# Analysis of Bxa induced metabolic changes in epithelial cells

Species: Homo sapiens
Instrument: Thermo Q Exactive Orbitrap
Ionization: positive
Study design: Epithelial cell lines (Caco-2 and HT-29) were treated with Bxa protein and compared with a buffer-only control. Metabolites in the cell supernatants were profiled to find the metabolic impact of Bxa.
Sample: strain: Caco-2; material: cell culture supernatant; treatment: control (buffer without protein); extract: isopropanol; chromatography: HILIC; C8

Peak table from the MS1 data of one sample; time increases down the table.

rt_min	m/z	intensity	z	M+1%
11.60	158.027	1.5e5	-	-
11.61	163.133	1.6e5	-	-
11.61	132.102	1.2e5	-	-
11.61	144.982	7.4e4	-	-
11.63	179.128	4.7e4	2	17
11.63	357.250	3.1e4	1	20
11.63	170.081	8.7e4	-	-
11.64	74.096	9.4e4	-	-
11.65	163.133	1.7e5	-	-
11.65	158.027	1.5e5	-	-
11.67	144.982	7.2e4	-	-
11.68	158.027	1.5e5	-	-
11.70	199.189	5.6e4	-	-
11.72	132.102	1.2e5	-	-
11.72	162.076	5.8e4	-	-
11.73	158.027	1.5e5	-	-
11.73	141.959	1.3e5	1	4
11.73	170.081	9.2e4	-	-
11.77	144.982	7.2e4	-	-
11.77	158.027	1.6e5	-	-
11.77	141.959	1.4e5	-	-
11.78	170.081	9.2e4	-	-
11.79	144.982	6.9e4	-	-
11.79	214.084	1.9e4	-	-
11.79	163.133	1.7e5	-	-
11.81	132.102	1.1e5	-	-
11.82	141.959	1.4e5	-	-
11.83	132.102	1.2e5	-	-
11.83	170.081	8.4e4	-	-
11.86	144.982	7.2e4	-	-
11.87	163.133	1.7e5	-	-
11.89	132.102	1.1e5	-	-
11.89	144.982	7.4e4	-	-
11.91	158.027	1.5e5	-	-
11.93	170.081	9.0e4	-	-
11.93	84.960	6.1e4	-	-
11.94	74.096	1.0e5	-	-
11.95	203.081	1.3e5	-	-
11.95	132.102	1.1e5	-	-
11.95	170.081	8.6e4	-	-
11.96	163.133	1.7e5	-	-
11.97	226.952	2.1e4	-	-
11.98	144.982	7.6e4	-	-
11.99	132.102	1.1e5	-	-
12.00	163.133	1.7e5	-	-
12.00	158.027	1.6e5	-	-
12.01	118.065	5.4e4	-	-
12.03	163.133	1.7e5	-	-
12.03	214.083	1.9e4	-	-
12.04	203.081	1.2e5	-	-
12.06	158.027	1.6e5	-	-
12.07	74.096	9.4e4	-	-
12.09	158.027	1.7e5	-	-
12.10	163.133	1.7e5	-	-
12.16	146.081	6.0e4	-	-
12.19	132.102	1.2e5	-	-
12.20	144.982	7.3e4	1	7
12.22	158.027	1.6e5	-	-
12.23	163.133	1.7e5	-	-
12.25	203.081	1.3e5	-	-
12.27	158.027	1.7e5	-	-
12.30	158.027	1.7e5	-	-
12.31	353.936	1.9e4	-	-
12.33	144.982	7.3e4	-	-
12.34	170.081	7.4e4	-	-
12.35	163.133	1.7e5	-	-
12.36	203.081	1.3e5	-	-
12.38	158.027	1.6e5	-	-
12.39	203.081	1.3e5	-	-
12.40	125.986	1.9e5	-	-
12.40	163.133	1.7e5	-	-
12.42	204.134	4.8e4	-	-
12.43	132.102	1.1e5	-	-
12.45	158.027	1.7e5	-	-
12.46	141.959	1.8e5	-	-
12.46	163.133	1.8e5	-	-
12.47	144.982	6.9e4	-	-
12.50	158.027	1.7e5	-	-
12.50	203.081	1.3e5	-	-
12.50	74.096	9.6e4	-	-
12.50	182.985	6.9e4	1	7
12.53	214.084	1.8e4	-	-
12.54	128.071	5.1e4	-	-
12.55	144.982	7.1e4	-	-
12.59	158.027	1.8e5	-	-
12.60	132.102	1.1e5	-	-
12.61	163.133	1.7e5	-	-
12.64	74.096	9.7e4	-	-
12.65	162.076	6.6e4	-	-
12.67	125.986	1.9e5	-	-
12.67	144.982	6.9e4	-	-
12.69	163.133	1.8e5	-	-
12.69	158.027	1.7e5	-	-
12.69	132.102	1.1e5	-	-
12.70	203.081	1.3e5	-	-
12.72	170.081	7.3e4	-	-
12.73	125.986	1.9e5	-	-
12.75	163.133	1.8e5	-	-
12.76	125.986	1.9e5	-	-
12.78	74.096	9.6e4	-	-
12.79	158.027	1.8e5	-	-
12.79	125.986	1.9e5	-	-
12.81	203.081	1.2e5	-	-
12.81	114.091	2.4e4	-	-
12.82	163.133	1.8e5	-	-
12.82	182.985	6.8e4	-	-
12.85	125.986	1.8e5	-	-
12.85	203.081	1.2e5	-	-
12.86	158.027	1.8e5	-	-
12.91	125.986	1.9e5	-	-
12.91	74.096	9.0e4	-	-
12.92	214.083	1.8e4	-	-
12.93	144.982	7.2e4	-	-
12.93	182.985	6.9e4	-	-
12.94	125.986	1.8e5	-	-
12.95	163.133	1.8e5	-	-
12.95	203.081	1.3e5	-	-
12.97	158.027	1.8e5	-	-
12.98	132.102	1.1e5	-	-
13.00	203.081	1.3e5	-	-
13.00	194.154	4.1e4	-	-
13.01	74.096	9.5e4	-	-
13.02	214.083	1.8e4	-	-
13.03	163.133	1.8e5	-	-
13.04	125.986	1.8e5	-	-
13.04	158.027	1.8e5	-	-
13.08	214.096	1.8e4	-	-
13.08	203.081	1.3e5	-	-
13.08	146.165	3.1e4	-	-
13.09	170.081	6.9e4	-	-
13.11	158.027	1.9e5	-	-
13.11	84.044	2.2e4	-	-
13.12	182.985	7.5e4	-	-
13.13	125.986	1.8e5	-	-
13.13	203.081	1.3e5	-	-
13.14	214.083	1.8e4	-	-
13.16	74.096	9.5e4	-	-
13.20	163.133	1.8e5	-	-
13.20	158.027	1.8e5	-	-
13.21	203.081	1.3e5	-	-
13.21	125.986	1.7e5	-	-
13.22	163.133	1.7e5	-	-
13.24	203.081	1.2e5	-	-
13.24	159.969	4.4e4	-	-
13.25	158.027	1.9e5	-	-
13.25	125.986	1.7e5	-	-
13.25	132.102	1.1e5	-	-
13.25	74.096	8.9e4	-	-
13.25	182.985	7.5e4	1	6
13.29	203.081	1.3e5	-	-
13.32	86.096	4.9e4	-	-
13.33	163.133	1.8e5	-	-
13.35	125.986	1.7e5	-	-
13.35	195.123	4.3e4	-	-
13.35	203.081	1.3e5	-	-
13.39	74.096	1.0e5	-	-
13.39	144.066	2.6e4	-	-
13.39	141.000	6.7e4	-	-
13.40	158.027	1.9e5	-	-
13.41	74.096	8.8e4	-	-
13.41	128.071	5.1e4	-	-
13.43	125.986	1.8e5	-	-
13.43	214.084	1.8e4	-	-
13.47	163.133	1.9e5	-	-
13.47	214.084	1.8e4	-	-
13.48	197.173	4.2e4	-	-
13.51	125.986	1.7e5	-	-
13.51	158.027	1.9e5	-	-
13.51	74.096	9.6e4	1	6
13.51	214.084	2.0e4	-	-
13.53	182.985	7.9e4	-	-
13.53	163.133	1.8e5	-	-
13.56	399.251	3.7e4	-	-
13.56	203.081	1.3e5	-	-
13.57	159.969	4.8e4	-	-
13.59	125.986	1.7e5	-	-
13.60	158.027	1.8e5	-	-
13.60	182.985	7.2e4	-	-
13.61	125.986	1.7e5	-	-
13.63	159.969	5.0e4	-	-
13.64	203.081	1.2e5	-	-
13.64	146.081	6.4e4	-	-
13.64	144.982	7.0e4	-	-
13.65	158.027	1.8e5	-	-
13.65	203.081	1.3e5	-	-
13.68	163.133	1.8e5	-	-
13.68	125.986	1.6e5	-	-
13.70	141.959	1.9e5	-	-
13.72	125.986	1.7e5	-	-
13.72	132.102	1.1e5	-	-
13.72	182.985	7.7e4	-	-
13.74	100.076	3.9e4	-	-
13.74	214.096	1.9e4	-	-
13.75	158.027	1.9e5	-	-
13.75	215.089	1.8e4	-	-
13.78	125.986	1.7e5	-	-
13.78	144.982	7.4e4	1	5
13.78	300.202	2.2e4	-	-
13.80	158.027	1.8e5	-	-
13.80	203.081	1.3e5	-	-
13.80	214.084	2.0e4	-	-
13.81	125.986	1.7e5	-	-
13.82	132.102	1.0e5	-	-
13.83	163.133	1.8e5	-	-
13.83	158.027	1.8e5	-	-
13.83	125.986	1.7e5	-	-
13.85	132.102	9.7e4	-	-
13.86	182.985	7.9e4	-	-
13.86	214.084	1.8e4	-	-
13.87	144.982	7.2e4	-	-
13.88	74.096	9.0e4	1	6
13.90	125.986	1.6e5	-	-
13.91	158.027	1.9e5	-	-
13.92	132.102	1.1e5	-	-
13.93	144.982	6.8e4	-	-
13.96	125.986	1.7e5	-	-
14.00	163.133	1.9e5	-	-
14.00	203.081	1.2e5	-	-
14.02	182.985	8.1e4	-	-
14.03	132.102	1.0e5	-	-
14.03	170.081	5.8e4	-	-
14.06	182.985	7.7e4	-	-
14.06	158.027	1.8e5	-	-
14.08	125.986	1.6e5	-	-
14.11	182.985	7.6e4	1	6
14.13	214.083	1.9e4	-	-
14.14	163.133	1.9e5	-	-
14.14	203.081	1.3e5	-	-
14.16	182.985	7.7e4	-	-
14.17	158.027	1.8e5	-	-
14.17	163.133	1.7e5	-	-
14.19	187.999	2.5e4	-	-
14.19	162.076	6.6e4	1	9
14.20	163.133	1.8e5	-	-
14.20	203.081	1.3e5	-	-
14.21	125.986	1.7e5	-	-
14.22	182.985	8.1e4	-	-
14.22	86.096	4.5e4	-	-
14.22	143.997	4.3e4	-	-
14.23	74.096	9.4e4	-	-
14.25	125.986	1.6e5	-	-
14.27	118.065	5.7e4	-	-
14.27	214.083	2.0e4	-	-
14.27	203.081	1.3e5	-	-
14.30	162.076	6.0e4	-	-
14.31	158.027	1.9e5	-	-
14.33	74.096	8.7e4	-	-
14.33	144.982	7.9e4	-	-
14.35	125.986	1.7e5	-	-
14.35	182.985	8.6e4	-	-
14.37	74.096	8.5e4	-	-
14.40	182.985	8.0e4	-	-
14.43	158.027	1.9e5	-	-
14.44	203.081	1.3e5	-	-
14.44	74.096	8.3e4	-	-
14.44	159.969	5.5e4	-	-
14.45	132.102	1.0e5	-	-
14.45	163.133	1.9e5	-	-
14.45	125.986	1.7e5	-	-
14.45	214.096	1.8e4	-	-
14.46	158.027	1.8e5	-	-
14.48	125.986	1.7e5	-	-
14.49	123.055	2.7e4	-	-
14.51	158.027	1.8e5	-	-
14.53	144.982	7.5e4	-	-
14.54	173.454	2.3e4	-	-
14.54	203.085	1.4e5	1	20
14.54	189.070	7.9e4	-	-
14.54	204.093	5.3e4	-	-
14.54	215.073	3.9e4	-	-
14.54	214.066	2.2e4	-	-
14.54	173.453	2.0e4	-	-
14.56	125.986	1.7e5	-	-
14.56	214.084	1.9e4	-	-
14.57	214.095	1.8e4	-	-
14.57	132.102	1.0e5	-	-
14.57	74.096	9.2e4	-	-
14.57	182.985	8.2e4	1	7
14.58	144.982	7.8e4	1	7
14.58	163.133	1.8e5	-	-
14.60	162.076	6.7e4	-	-
14.60	366.865	2.2e4	-	-
14.62	158.027	1.9e5	-	-
14.62	163.133	1.8e5	-	-
14.63	203.081	1.3e5	-	-
14.63	132.102	9.7e4	-	-
14.63	144.982	7.6e4	-	-
14.65	144.982	7.9e4	-	-
14.66	158.027	1.9e5	-	-
14.66	113.964	5.9e4	-	-
14.67	203.081	1.2e5	-	-
14.70	214.084	1.8e4	-	-
14.71	163.133	1.9e5	-	-
14.71	203.081	1.3e5	-	-
14.72	125.986	1.7e5	-	-
14.72	74.096	8.5e4	-	-
14.74	182.985	8.4e4	-	-
14.76	203.081	1.4e5	-	-
14.78	182.985	8.4e4	-	-
14.80	130.086	3.0e4	-	-
14.80	125.986	1.6e5	-	-
14.81	214.084	1.9e4	-	-
14.81	162.076	6.2e4	-	-
14.83	125.986	1.6e5	-	-
14.84	132.102	1.0e5	-	-
14.85	214.096	2.1e4	-	-
14.85	214.095	2.0e4	-	-
14.85	163.133	1.8e5	-	-
14.86	162.076	5.8e4	-	-
14.87	182.985	8.7e4	-	-
14.88	158.027	1.9e5	-	-
14.88	113.964	6.2e4	-	-
14.88	118.065	5.6e4	-	-
14.88	214.083	1.8e4	-	-
14.89	74.096	9.8e4	-	-
14.90	304.894	2.8e4	-	-
14.92	144.982	8.0e4	-	-
14.92	158.027	1.9e5	-	-
14.95	125.986	1.7e5	-	-
14.96	203.081	1.2e5	-	-
14.97	125.986	1.6e5	-	-
14.99	199.189	5.5e4	-	-
15.00	214.083	1.9e4	-	-
15.01	203.081	1.4e5	-	-
15.03	158.027	1.8e5	-	-
15.03	214.096	1.9e4	-	-
15.06	163.133	1.8e5	-	-
15.07	158.027	1.8e5	-	-
15.07	125.986	1.7e5	-	-
15.09	214.083	2.1e4	-	-
15.11	125.986	1.6e5	-	-
15.12	203.081	1.2e5	-	-
15.12	74.096	8.2e4	-	-
15.12	271.917	2.4e4	-	-
15.14	163.133	1.9e5	-	-
15.15	344.228	2.3e4	-	-
15.16	203.081	1.3e5	-	-
15.16	159.969	5.6e4	-	-
15.17	125.986	1.7e5	-	-
15.19	125.986	1.7e5	-	-
15.21	182.985	9.0e4	1	6
15.22	158.027	1.9e5	-	-
15.23	125.986	1.7e5	-	-
15.23	214.083	1.9e4	-	-
15.25	162.076	6.0e4	-	-
15.26	144.982	7.4e4	-	-
15.28	163.133	1.9e5	-	-
15.30	125.986	1.7e5	-	-
15.30	182.985	8.9e4	-	-
15.30	132.102	9.7e4	-	-
15.32	158.027	1.8e5	-	-
15.35	162.076	5.9e4	-	-
15.36	126.055	2.4e4	-	-
15.36	125.986	1.6e5	-	-
15.36	203.081	1.3e5	-	-
15.37	163.133	1.8e5	-	-
15.37	144.982	7.7e4	-	-
15.37	143.997	4.3e4	-	-
15.38	214.083	2.1e4	-	-
15.39	163.133	1.8e5	-	-
15.42	163.133	1.7e5	-	-
15.42	125.986	1.6e5	-	-
15.43	298.878	3.0e4	-	-
15.43	132.102	9.8e4	-	-
15.43	74.096	8.5e4	-	-
15.45	158.027	1.8e5	-	-
15.46	163.133	1.8e5	-	-
15.46	125.986	1.7e5	-	-
15.46	203.081	1.4e5	-	-
15.46	214.096	1.8e4	-	-
15.47	158.027	1.7e5	-	-
15.48	125.986	1.7e5	-	-
15.49	182.985	9.2e4	1	7
15.49	152.118	2.2e4	-	-
15.50	158.027	1.8e5	-	-
15.50	163.133	1.8e5	-	-
15.52	203.081	1.2e5	-	-
15.52	151.096	1.8e4	-	-
15.54	214.083	1.8e4	-	-
15.55	74.096	8.8e4	-	-
15.56	125.986	1.6e5	-	-
15.57	182.985	9.5e4	-	-
15.59	163.133	1.8e5	-	-
15.59	203.081	1.3e5	-	-
15.60	158.027	1.8e5	-	-
15.60	141.000	5.9e4	-	-
15.62	203.081	1.4e5	-	-
15.63	158.027	1.8e5	-	-
15.66	158.027	1.8e5	-	-
15.67	163.133	1.8e5	-	-
15.68	74.096	7.9e4	-	-
15.68	121.966	1.8e4	-	-
15.69	125.986	1.7e5	-	-
15.69	203.081	1.3e5	-	-
15.70	214.096	1.8e4	-	-
15.71	158.027	1.8e5	-	-
15.71	182.985	8.8e4	-	-
15.73	146.980	3.9e4	-	-
15.73	239.149	3.8e4	-	-
15.74	158.027	1.8e5	-	-
